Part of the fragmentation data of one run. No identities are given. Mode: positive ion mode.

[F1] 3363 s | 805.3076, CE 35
m/z 553.3549, Int. 58
m/z 563.2668, Int. 155
m/z 564.2961, Int. 64
m/z 581.2665, Int. 375
m/z 582.2760, Int. 140
m/z 639.2772, Int. 133
m/z 657.3181, Int. 1000
m/z 658.3436, Int. 319
m/z 675.3198, Int. 765
m/z 676.4219, Int. 286
m/z 711.3244, Int. 75
m/z 729.3322, Int. 61
m/z 787.3108, Int. 490
m/z 788.4434, Int. 186

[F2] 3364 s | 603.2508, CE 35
m/z 247.1106, Int. 112
m/z 315.1800, Int. 136
m/z 327.2065, Int. 80
m/z 369.1101, Int. 79
m/z 437.3157, Int. 358
m/z 445.3016, Int. 114
m/z 455.3333, Int. 451
m/z 473.3361, Int. 1000
m/z 475.3138, Int. 76
m/z 491.3418, Int. 59
m/z 527.2558, Int. 251
m/z 567.3185, Int. 206
m/z 584.6757, Int. 149
m/z 585.4272, Int. 504

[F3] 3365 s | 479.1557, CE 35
m/z 175.0382, Int. 89
m/z 231.0521, Int. 1000
m/z 461.0013, Int. 25

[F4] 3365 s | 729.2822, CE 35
m/z 369.3025, Int. 28
m/z 401.3647, Int. 60
m/z 419.2780, Int. 47
m/z 435.3097, Int. 23
m/z 477.3965, Int. 37
m/z 549.4892, Int. 97
m/z 563.4005, Int. 58
m/z 580.5139, Int. 108
m/z 581.3464, Int. 730
m/z 599.4087, Int. 165
m/z 635.4402, Int. 77
m/z 653.3130, Int. 41
m/z 710.3257, Int. 167
m/z 711.3564, Int. 1000

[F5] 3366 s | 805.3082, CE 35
m/z 563.2414, Int. 123
m/z 564.3509, Int. 58
m/z 581.2320, Int. 364
m/z 582.3897, Int. 131
m/z 599.2281, Int. 56
m/z 639.2573, Int. 126
m/z 640.3239, Int. 59
m/z 657.3116, Int. 1000
m/z 658.4138, Int. 321
m/z 675.2986, Int. 961
m/z 676.3979, Int. 274
m/z 711.2964, Int. 66
m/z 787.3543, Int. 559
m/z 788.4592, Int. 169

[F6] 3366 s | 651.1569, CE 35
m/z 271.0606, Int. 1000
m/z 272.1203, Int. 307
m/z 403.2530, Int. 23
m/z 433.1397, Int. 32
m/z 475.1448, Int. 20
m/z 519.1459, Int. 605
m/z 520.1407, Int. 292
m/z 565.1655, Int. 50
m/z 633.4177, Int. 41

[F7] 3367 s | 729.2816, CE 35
m/z 369.2526, Int. 51
m/z 401.2693, Int. 52
m/z 419.2900, Int. 35
m/z 477.3885, Int. 31
m/z 499.3829, Int. 30
m/z 549.4868, Int. 84
m/z 563.2571, Int. 55
m/z 580.3412, Int. 53
m/z 581.3342, Int. 610
m/z 599.4367, Int. 138
m/z 635.4022, Int. 71
m/z 653.3948, Int. 40
m/z 710.4222, Int. 158
m/z 711.3061, Int. 1000

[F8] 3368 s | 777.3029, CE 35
m/z 593.3220, Int. 34
m/z 628.5205, Int. 32
m/z 629.2896, Int. 146
m/z 646.1896, Int. 28
m/z 647.3027, Int. 47
m/z 722.2095, Int. 31
m/z 723.3907, Int. 73
m/z 740.2787, Int. 90
m/z 741.3470, Int. 96
m/z 744.2766, Int. 30
m/z 758.2396, Int. 233
m/z 759.2977, Int. 1000

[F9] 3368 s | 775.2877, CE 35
m/z 447.2584, Int. 60
m/z 465.2444, Int. 50
m/z 591.3971, Int. 67
m/z 609.3741, Int. 175
m/z 627.3355, Int. 245
m/z 645.2889, Int. 229
m/z 699.3240, Int. 127
m/z 721.3473, Int. 292
m/z 725.3781, Int. 84
m/z 738.2310, Int. 89
m/z 739.2284, Int. 785
m/z 743.3716, Int. 195
m/z 756.2618, Int. 140
m/z 757.2527, Int. 1000

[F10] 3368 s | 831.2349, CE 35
m/z 271.1082, Int. 1000
m/z 313.1227, Int. 40
m/z 433.2645, Int. 38
m/z 519.1633, Int. 895
m/z 547.4385, Int. 22
m/z 565.2640, Int. 46
m/z 583.2877, Int. 148
m/z 812.3466, Int. 46
m/z 813.3109, Int. 107

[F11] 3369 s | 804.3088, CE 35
m/z 563.2222, Int. 92
m/z 580.2468, Int. 274
m/z 581.2757, Int. 138
m/z 637.3395, Int. 95
m/z 638.3409, Int. 129
m/z 655.2925, Int. 602
m/z 656.3543, Int. 1000
m/z 657.4105, Int. 237
m/z 673.3077, Int. 399
m/z 674.2897, Int. 755
m/z 675.3555, Int. 147
m/z 768.5002, Int. 90
m/z 785.4509, Int. 593
m/z 786.4324, Int. 614

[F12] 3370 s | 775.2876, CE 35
m/z 447.2346, Int. 51
m/z 591.2862, Int. 99
m/z 609.2546, Int. 153
m/z 627.2913, Int. 158
m/z 644.6779, Int. 48
m/z 645.3904, Int. 170
m/z 699.2932, Int. 94
m/z 721.3521, Int. 260
m/z 725.2814, Int. 83
m/z 738.3518, Int. 159
m/z 739.2747, Int. 807
m/z 743.3953, Int. 122
m/z 756.2637, Int. 127
m/z 757.2598, Int. 1000

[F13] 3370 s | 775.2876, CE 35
m/z 593.2609, Int. 32
m/z 610.2038, Int. 34
m/z 611.3583, Int. 35
m/z 628.5262, Int. 50
m/z 629.3913, Int. 162
m/z 646.3555, Int. 37
m/z 647.3215, Int. 46
m/z 722.2387, Int. 63
m/z 723.2730, Int. 110
m/z 740.2338, Int. 174
m/z 741.2708, Int. 111
m/z 758.4074, Int. 469
m/z 759.3146, Int. 1000

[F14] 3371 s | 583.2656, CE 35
m/z 417.2334, Int. 33
m/z 429.3536, Int. 44
m/z 435.3594, Int. 191
m/z 453.3544, Int. 79
m/z 537.3349, Int. 271
m/z 547.3152, Int. 43
m/z 565.2995, Int. 1000
m/z 566.3702, Int. 49

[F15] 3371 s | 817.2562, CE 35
m/z 519.2441, Int. 94
m/z 533.3922, Int. 45
m/z 669.3206, Int. 179
m/z 686.3388, Int. 25
m/z 687.2964, Int. 95
m/z 741.4243, Int. 30
m/z 781.2875, Int. 30
m/z 799.3163, Int. 1000

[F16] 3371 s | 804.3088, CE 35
m/z 579.4391, Int. 112
m/z 580.2785, Int. 135
m/z 581.3021, Int. 104
m/z 637.4334, Int. 154
m/z 638.3651, Int. 158
m/z 655.3499, Int. 1000
m/z 656.3624, Int. 836
m/z 657.3892, Int. 125
m/z 673.2429, Int. 412
m/z 674.3339, Int. 468
m/z 675.3599, Int. 107
m/z 767.2429, Int. 148
m/z 785.3284, Int. 750
m/z 786.3722, Int. 553

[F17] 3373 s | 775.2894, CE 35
m/z 447.2336, Int. 69
m/z 591.2181, Int. 127
m/z 595.3884, Int. 43
m/z 609.2800, Int. 221
m/z 627.2362, Int. 155
m/z 645.3607, Int. 215
m/z 699.4638, Int. 74
m/z 721.2992, Int. 286
m/z 725.2439, Int. 97
m/z 738.3773, Int. 185
m/z 739.2480, Int. 795
m/z 743.4194, Int. 110
m/z 756.1823, Int. 107
m/z 757.2529, Int. 1000

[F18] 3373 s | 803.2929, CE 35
m/z 347.2668, Int. 85
m/z 491.1569, Int. 96
m/z 509.3797, Int. 95
m/z 579.3379, Int. 94
m/z 637.4144, Int. 220
m/z 654.3537, Int. 184
m/z 655.3495, Int. 1000
m/z 672.3998, Int. 133
m/z 673.2741, Int. 263
m/z 727.3804, Int. 56
m/z 766.4828, Int. 54
m/z 767.4677, Int. 123
m/z 784.3815, Int. 216
m/z 785.3251, Int. 567

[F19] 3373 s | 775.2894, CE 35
m/z 593.2974, Int. 45
m/z 610.4057, Int. 30
m/z 611.2902, Int. 26
m/z 628.3197, Int. 45
m/z 629.3644, Int. 171
m/z 646.3154, Int. 41
m/z 647.3599, Int. 48
m/z 700.4861, Int. 26
m/z 722.2482, Int. 76
m/z 723.4086, Int. 108
m/z 740.2163, Int. 197
m/z 741.3167, Int. 131
m/z 758.2720, Int. 416
m/z 759.3091, Int. 1000

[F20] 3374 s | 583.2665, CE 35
m/z 411.2523, Int. 31
m/z 417.3276, Int. 41
m/z 429.2137, Int. 52
m/z 435.3759, Int. 218
m/z 453.4507, Int. 67
m/z 465.4387, Int. 22
m/z 519.4308, Int. 23
m/z 537.3853, Int. 277
m/z 547.3200, Int. 42
m/z 564.4752, Int. 100
m/z 565.3842, Int. 1000
m/z 566.4938, Int. 43

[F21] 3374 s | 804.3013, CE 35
m/z 347.1914, Int. 113
m/z 491.3421, Int. 98
m/z 509.3215, Int. 69
m/z 579.2366, Int. 79
m/z 637.3366, Int. 244
m/z 638.3472, Int. 60
m/z 655.3414, Int. 1000
m/z 656.3528, Int. 287
m/z 673.2136, Int. 300
m/z 674.2741, Int. 131
m/z 727.2651, Int. 57
m/z 767.3486, Int. 166
m/z 785.2618, Int. 776
m/z 786.3840, Int. 219

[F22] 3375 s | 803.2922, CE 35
m/z 275.2012, Int. 65
m/z 347.2576, Int. 114
m/z 491.3185, Int. 115
m/z 509.2914, Int. 94
m/z 579.2705, Int. 92
m/z 637.3503, Int. 282
m/z 654.5602, Int. 340
m/z 655.3561, Int. 1000
m/z 672.2320, Int. 77
m/z 673.2731, Int. 257
m/z 766.5107, Int. 75
m/z 767.4678, Int. 176
m/z 784.3290, Int. 211
m/z 785.2989, Int. 683

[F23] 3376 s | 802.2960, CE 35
m/z 346.2185, Int. 112
m/z 491.3038, Int. 79
m/z 636.2809, Int. 207
m/z 637.4099, Int. 81
m/z 653.4520, Int. 137
m/z 654.3580, Int. 1000
m/z 655.3217, Int. 229
m/z 671.3049, Int. 186
m/z 672.2744, Int. 271
m/z 725.1876, Int. 132
m/z 726.3702, Int. 95
m/z 766.3918, Int. 196
m/z 783.5410, Int. 214
m/z 784.3048, Int. 689

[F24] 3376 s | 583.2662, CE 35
m/z 411.2271, Int. 33
m/z 417.2958, Int. 30
m/z 429.2062, Int. 72
m/z 435.3143, Int. 221
m/z 453.3616, Int. 73
m/z 465.3481, Int. 25
m/z 519.3968, Int. 25
m/z 537.3478, Int. 255
m/z 538.4460, Int. 24
m/z 546.6911, Int. 20
m/z 547.4787, Int. 37
m/z 564.3231, Int. 84
m/z 565.3914, Int. 1000
m/z 566.3957, Int. 73

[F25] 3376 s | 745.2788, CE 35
m/z 449.3192, Int. 40
m/z 511.3339, Int. 35
m/z 578.2819, Int. 34
m/z 579.3586, Int. 287
m/z 596.4448, Int. 86
m/z 597.3348, Int. 287
m/z 614.4948, Int. 194
m/z 615.4251, Int. 346
m/z 651.4576, Int. 37
m/z 669.5026, Int. 80
m/z 708.3925, Int. 100
m/z 709.2878, Int. 574
m/z 726.3835, Int. 302
m/z 727.2620, Int. 1000

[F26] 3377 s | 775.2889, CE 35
m/z 591.3105, Int. 91
m/z 609.2331, Int. 153
m/z 627.2874, Int. 141
m/z 628.3250, Int. 52
m/z 645.2547, Int. 187
m/z 646.3199, Int. 56
m/z 699.3238, Int. 94
m/z 721.2142, Int. 242
m/z 722.3214, Int. 86
m/z 739.2679, Int. 838
m/z 740.3411, Int. 266
m/z 743.2870, Int. 87
m/z 757.2146, Int. 1000
m/z 758.2874, Int. 375

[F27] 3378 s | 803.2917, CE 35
m/z 275.2018, Int. 71
m/z 347.1914, Int. 117
m/z 491.3419, Int. 118
m/z 509.2095, Int. 116
m/z 579.3292, Int. 100
m/z 636.6079, Int. 67
m/z 637.3753, Int. 277
m/z 654.5145, Int. 286
m/z 655.4030, Int. 1000
m/z 672.4607, Int. 70
m/z 673.3012, Int. 216
m/z 767.4899, Int. 183
m/z 784.4133, Int. 253
m/z 785.3165, Int. 598

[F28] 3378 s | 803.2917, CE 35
m/z 347.1252, Int. 113
m/z 580.4960, Int. 88
m/z 581.3134, Int. 181
m/z 638.3961, Int. 216
m/z 639.3274, Int. 218
m/z 655.3151, Int. 161
m/z 656.3837, Int. 1000
m/z 657.3090, Int. 977
m/z 674.3290, Int. 222
m/z 675.2794, Int. 432
m/z 768.3638, Int. 191
m/z 769.4012, Int. 182
m/z 786.3511, Int. 675
m/z 787.3945, Int. 763

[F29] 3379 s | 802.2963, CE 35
m/z 346.2045, Int. 107
m/z 490.1799, Int. 62
m/z 491.2620, Int. 75
m/z 509.2714, Int. 70
m/z 636.3481, Int. 193
m/z 637.3915, Int. 84
m/z 654.2161, Int. 1000
m/z 655.4185, Int. 194
m/z 671.2585, Int. 75
m/z 672.2861, Int. 190
m/z 725.3036, Int. 63
m/z 766.3162, Int. 174
m/z 783.4626, Int. 148
m/z 784.4305, Int. 671

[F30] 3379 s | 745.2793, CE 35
m/z 399.3964, Int. 33
m/z 417.3505, Int. 40
m/z 449.1646, Int. 30
m/z 579.3232, Int. 261
m/z 596.3053, Int. 92
m/z 597.2971, Int. 255
m/z 614.3490, Int. 103
m/z 615.2835, Int. 301
m/z 651.3325, Int. 32
m/z 668.3287, Int. 29
m/z 669.4493, Int. 58
m/z 709.2021, Int. 601
m/z 726.3801, Int. 259
m/z 727.3433, Int. 1000

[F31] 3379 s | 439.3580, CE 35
m/z 191.1589, Int. 1000
m/z 201.2032, Int. 53
m/z 203.1151, Int. 334
m/z 205.1783, Int. 57
m/z 217.1736, Int. 125
m/z 245.2686, Int. 49
m/z 247.1327, Int. 71
m/z 249.1720, Int. 151
m/z 365.0915, Int. 240
m/z 365.7994, Int. 94
m/z 374.0754, Int. 199
m/z 393.4552, Int. 263
m/z 401.4737, Int. 64
m/z 421.4332, Int. 167

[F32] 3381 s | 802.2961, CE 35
m/z 346.1943, Int. 108
m/z 491.3019, Int. 77
m/z 509.2971, Int. 72
m/z 636.2580, Int. 242
m/z 637.4080, Int. 91
m/z 653.3417, Int. 115
m/z 654.3668, Int. 1000
m/z 655.4764, Int. 223
m/z 671.3218, Int. 81
m/z 672.2538, Int. 212
m/z 765.8397, Int. 72
m/z 766.5270, Int. 160
m/z 783.4867, Int. 190
m/z 784.4078, Int. 623

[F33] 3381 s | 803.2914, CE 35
m/z 347.1648, Int. 114
m/z 510.3035, Int. 79
m/z 581.2474, Int. 92
m/z 638.4047, Int. 212
m/z 639.3633, Int. 145
m/z 655.4114, Int. 239
m/z 656.3699, Int. 1000
m/z 657.3319, Int. 659
m/z 674.3025, Int. 239
m/z 675.2722, Int. 198
m/z 768.3547, Int. 240
m/z 769.3668, Int. 113
m/z 786.2740, Int. 870
m/z 787.4064, Int. 541

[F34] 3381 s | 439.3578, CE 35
m/z 191.1560, Int. 1000
m/z 201.2219, Int. 76
m/z 203.2116, Int. 341
m/z 217.1628, Int. 135
m/z 231.2670, Int. 49
m/z 245.2711, Int. 45
m/z 247.1311, Int. 40
m/z 249.1659, Int. 156
m/z 365.4409, Int. 205
m/z 374.1198, Int. 128
m/z 375.0120, Int. 41
m/z 393.4821, Int. 253
m/z 421.4154, Int. 169
m/z 430.1853, Int. 51

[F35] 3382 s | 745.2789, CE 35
m/z 417.3270, Int. 34
m/z 449.2552, Int. 40
m/z 578.4841, Int. 56
m/z 579.3265, Int. 302
m/z 596.3311, Int. 105
m/z 597.2938, Int. 303
m/z 614.2634, Int. 188
m/z 615.3849, Int. 314
m/z 651.4005, Int. 42
m/z 669.4590, Int. 72
m/z 708.6472, Int. 175
m/z 709.3304, Int. 467
m/z 726.4823, Int. 355
m/z 727.3740, Int. 1000

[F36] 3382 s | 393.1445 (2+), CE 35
m/z 130.9019, Int. 195
m/z 275.1641, Int. 340
m/z 309.2452, Int. 172
m/z 328.0527, Int. 588
m/z 361.0255, Int. 291
m/z 375.0432, Int. 123
m/z 384.0556, Int. 1000
m/z 384.8029, Int. 106
m/z 491.2570, Int. 116
m/z 510.3432, Int. 91
m/z 511.2211, Int. 198
m/z 637.3253, Int. 129
m/z 654.3018, Int. 121
m/z 655.2889, Int. 404

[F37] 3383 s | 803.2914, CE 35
m/z 347.2394, Int. 115
m/z 492.3211, Int. 77
m/z 510.3192, Int. 80
m/z 638.4133, Int. 252
m/z 639.3606, Int. 151
m/z 655.5298, Int. 284
m/z 656.3856, Int. 1000
m/z 657.3242, Int. 612
m/z 674.3041, Int. 298
m/z 675.2764, Int. 180
m/z 768.3097, Int. 213
m/z 769.3450, Int. 138
m/z 786.3116, Int. 864
m/z 787.3651, Int. 534

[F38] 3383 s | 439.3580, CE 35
m/z 189.0125, Int. 36
m/z 191.1481, Int. 1000
m/z 201.1396, Int. 63
m/z 203.2379, Int. 329
m/z 205.1812, Int. 76
m/z 217.2081, Int. 130
m/z 231.1761, Int. 46
m/z 245.2930, Int. 50
m/z 247.1359, Int. 57
m/z 249.1589, Int. 167
m/z 365.1502, Int. 97
m/z 365.7794, Int. 47
m/z 374.0389, Int. 85
m/z 421.2215, Int. 159

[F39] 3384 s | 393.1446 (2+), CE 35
m/z 130.9807, Int. 199
m/z 275.1474, Int. 406
m/z 277.1437, Int. 109
m/z 309.2654, Int. 117
m/z 328.0272, Int. 529
m/z 361.0473, Int. 360
m/z 381.1912, Int. 110
m/z 384.0342, Int. 1000
m/z 384.8085, Int. 178
m/z 510.3099, Int. 109
m/z 511.2889, Int. 204
m/z 637.3591, Int. 113
m/z 654.2952, Int. 120
m/z 655.3038, Int. 360

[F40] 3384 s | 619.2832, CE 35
m/z 216.9975, Int. 61
m/z 233.1303, Int. 70
m/z 259.0309, Int. 125
m/z 277.3212, Int. 159
m/z 311.1635, Int. 65
m/z 439.2261, Int. 656
m/z 457.3102, Int. 341
m/z 471.3175, Int. 69
m/z 475.3503, Int. 115
m/z 543.2989, Int. 101
m/z 569.2374, Int. 202
m/z 583.3583, Int. 56
m/z 600.6194, Int. 102
m/z 601.4044, Int. 1000

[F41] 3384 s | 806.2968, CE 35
m/z 347.1808, Int. 95
m/z 511.2828, Int. 80
m/z 581.2835, Int. 109
m/z 639.3464, Int. 215
m/z 655.3975, Int. 80
m/z 656.5122, Int. 193
m/z 657.3278, Int. 1000
m/z 658.3434, Int. 266
m/z 674.7054, Int. 81
m/z 675.3115, Int. 291
m/z 676.2561, Int. 85
m/z 769.3318, Int. 214
m/z 787.3188, Int. 769
m/z 788.2924, Int. 225

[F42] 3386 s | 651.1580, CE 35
m/z 271.0806, Int. 1000
m/z 403.1849, Int. 35
m/z 433.2375, Int. 50
m/z 475.1872, Int. 33
m/z 501.1198, Int. 22
m/z 519.1384, Int. 760
m/z 565.1947, Int. 73
m/z 633.4316, Int. 22

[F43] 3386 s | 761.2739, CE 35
m/z 527.3225, Int. 51
m/z 567.4195, Int. 34
m/z 594.7566, Int. 40
m/z 595.4664, Int. 91
m/z 612.5512, Int. 92
m/z 613.3277, Int. 701
m/z 630.4660, Int. 68
m/z 631.3050, Int. 192
m/z 684.3654, Int. 25
m/z 685.4540, Int. 32
m/z 724.5052, Int. 84
m/z 725.4464, Int. 559
m/z 742.4789, Int. 250
m/z 743.3092, Int. 1000

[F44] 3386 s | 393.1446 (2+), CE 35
m/z 131.0132, Int. 150
m/z 275.1811, Int. 346
m/z 309.2534, Int. 123
m/z 328.0705, Int. 646
m/z 341.0800, Int. 117
m/z 355.1746, Int. 92
m/z 361.1801, Int. 350
m/z 375.1869, Int. 111
m/z 384.0774, Int. 1000
m/z 384.8096, Int. 144
m/z 511.2794, Int. 204
m/z 637.3810, Int. 116
m/z 654.1956, Int. 119
m/z 655.3047, Int. 407

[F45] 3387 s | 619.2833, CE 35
m/z 217.1074, Int. 58
m/z 233.1415, Int. 85
m/z 259.1335, Int. 150
m/z 277.2671, Int. 192
m/z 311.1221, Int. 51
m/z 439.2072, Int. 825
m/z 457.1570, Int. 456
m/z 471.2234, Int. 99
m/z 475.3352, Int. 176
m/z 543.3942, Int. 122
m/z 569.3513, Int. 96
m/z 583.4494, Int. 82
m/z 600.5591, Int. 158
m/z 601.3102, Int. 1000

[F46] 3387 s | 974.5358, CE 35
m/z 724.7575, Int. 901
m/z 811.5352, Int. 1000

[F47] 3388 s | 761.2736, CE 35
m/z 527.2584, Int. 52
m/z 567.5422, Int. 27
m/z 595.2866, Int. 149
m/z 612.5619, Int. 104
m/z 613.3320, Int. 634
m/z 630.5212, Int. 50
m/z 631.2910, Int. 178
m/z 685.3344, Int. 54
m/z 724.4473, Int. 98
m/z 725.3569, Int. 564
m/z 742.4020, Int. 216
m/z 743.2831, Int. 1000

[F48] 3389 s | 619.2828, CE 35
m/z 217.0273, Int. 69
m/z 233.1724, Int. 69
m/z 259.1282, Int. 119
m/z 277.2769, Int. 175
m/z 439.2319, Int. 876
m/z 457.2212, Int. 385
m/z 471.3616, Int. 112
m/z 475.2368, Int. 143
m/z 543.3900, Int. 127
m/z 569.3176, Int. 96
m/z 583.2628, Int. 50
m/z 587.3226, Int. 43
m/z 600.7798, Int. 183
m/z 601.4107, Int. 1000

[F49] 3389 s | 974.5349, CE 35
m/z 499.4531, Int. 324
m/z 649.6520, Int. 324
m/z 908.8414, Int. 1000
m/z 916.2147, Int. 249
m/z 942.7432, Int. 225
m/z 951.0857, Int. 379
m/z 956.1208, Int. 226

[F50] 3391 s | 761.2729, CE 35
m/z 509.3201, Int. 24
m/z 527.2103, Int. 39
m/z 567.3912, Int. 30
m/z 595.4056, Int. 121
m/z 612.5444, Int. 99
m/z 613.3257, Int. 692
m/z 630.5093, Int. 56
m/z 631.3657, Int. 181
m/z 685.4318, Int. 35
m/z 724.4539, Int. 89
m/z 725.3658, Int. 552
m/z 742.3618, Int. 180
m/z 743.3113, Int. 1000

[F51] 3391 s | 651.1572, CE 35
m/z 271.0706, Int. 1000
m/z 433.1785, Int. 61
m/z 475.2152, Int. 31
m/z 519.1486, Int. 651
m/z 565.1859, Int. 56
m/z 633.3437, Int. 29

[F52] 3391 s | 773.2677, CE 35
m/z 271.1306, Int. 1000
m/z 313.1599, Int. 33
m/z 433.1428, Int. 518
m/z 611.2858, Int. 134
m/z 755.2276, Int. 29

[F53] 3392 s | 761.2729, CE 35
m/z 527.1467, Int. 37
m/z 567.4199, Int. 28
m/z 595.3301, Int. 80
m/z 596.3833, Int. 31
m/z 613.2723, Int. 550
m/z 614.3781, Int. 137
m/z 631.2549, Int. 189
m/z 632.3375, Int. 43
m/z 685.3185, Int. 38
m/z 725.3196, Int. 459
m/z 726.3047, Int. 130
m/z 743.2971, Int. 1000
m/z 744.3160, Int. 220

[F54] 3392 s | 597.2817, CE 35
m/z 407.2978, Int. 30
m/z 467.3943, Int. 82
m/z 471.4089, Int. 51
m/z 489.3612, Int. 521
m/z 507.3210, Int. 476
m/z 519.3893, Int. 60
m/z 537.4089, Int. 580
m/z 561.4713, Int. 27
m/z 579.3896, Int. 1000
m/z 580.3126, Int. 27

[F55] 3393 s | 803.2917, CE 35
m/z 275.2333, Int. 55
m/z 347.2512, Int. 96
m/z 491.3224, Int. 84
m/z 509.2727, Int. 86
m/z 579.3422, Int. 76
m/z 637.3311, Int. 201
m/z 638.3607, Int. 63
m/z 655.3597, Int. 1000
m/z 656.3491, Int. 216
m/z 673.2509, Int. 255
m/z 727.2452, Int. 49
m/z 767.3697, Int. 182
m/z 785.3353, Int. 671
m/z 786.3106, Int. 166

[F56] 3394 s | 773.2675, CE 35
m/z 271.1129, Int. 1000
m/z 313.2146, Int. 20
m/z 433.0891, Int. 563
m/z 611.3083, Int. 165

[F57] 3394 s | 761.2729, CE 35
m/z 527.2455, Int. 36
m/z 567.5016, Int. 21
m/z 595.3497, Int. 80
m/z 596.3509, Int. 24
m/z 613.3028, Int. 573
m/z 614.4238, Int. 166
m/z 631.2897, Int. 197
m/z 632.3782, Int. 35
m/z 685.2595, Int. 35
m/z 725.3337, Int. 507
m/z 726.4169, Int. 129
m/z 743.2521, Int. 1000
m/z 744.3510, Int. 259

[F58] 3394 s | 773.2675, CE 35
m/z 271.0751, Int. 781
m/z 272.1350, Int. 500
m/z 433.1299, Int. 302
m/z 434.1673, Int. 365
m/z 609.2657, Int. 205
m/z 627.3912, Int. 289
m/z 645.3940, Int. 500
m/z 721.3226, Int. 330
m/z 725.3350, Int. 288
m/z 738.3959, Int. 216
m/z 739.3181, Int. 879
m/z 743.3734, Int. 676
m/z 756.7574, Int. 479
m/z 757.4352, Int. 1000

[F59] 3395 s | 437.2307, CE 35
m/z 335.2677, Int. 72
m/z 353.0219, Int. 1000
m/z 364.0403, Int. 21
m/z 391.0408, Int. 47
m/z 401.4615, Int. 35
m/z 418.2622, Int. 53
m/z 419.3413, Int. 358
m/z 428.2115, Int. 102

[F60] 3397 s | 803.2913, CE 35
m/z 347.1339, Int. 101
m/z 491.2649, Int. 75
m/z 509.3665, Int. 80
m/z 579.3449, Int. 111
m/z 637.3461, Int. 219
m/z 655.3384, Int. 1000
m/z 656.3807, Int. 289
m/z 673.2117, Int. 336
m/z 674.3463, Int. 85
m/z 727.2499, Int. 83
m/z 767.3193, Int. 177
m/z 768.2914, Int. 70
m/z 785.3098, Int. 822
m/z 786.4033, Int. 228

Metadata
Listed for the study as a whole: Petroselinum crispum, blank sample
Mass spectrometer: LTQ-FT (Thermo Fisher Scientific)
This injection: cultivar: Paramount; organism: Petroselinum crispum; treatment: cultivation shelf grown, 15N labeled
Data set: LC-MS analysis of parsley
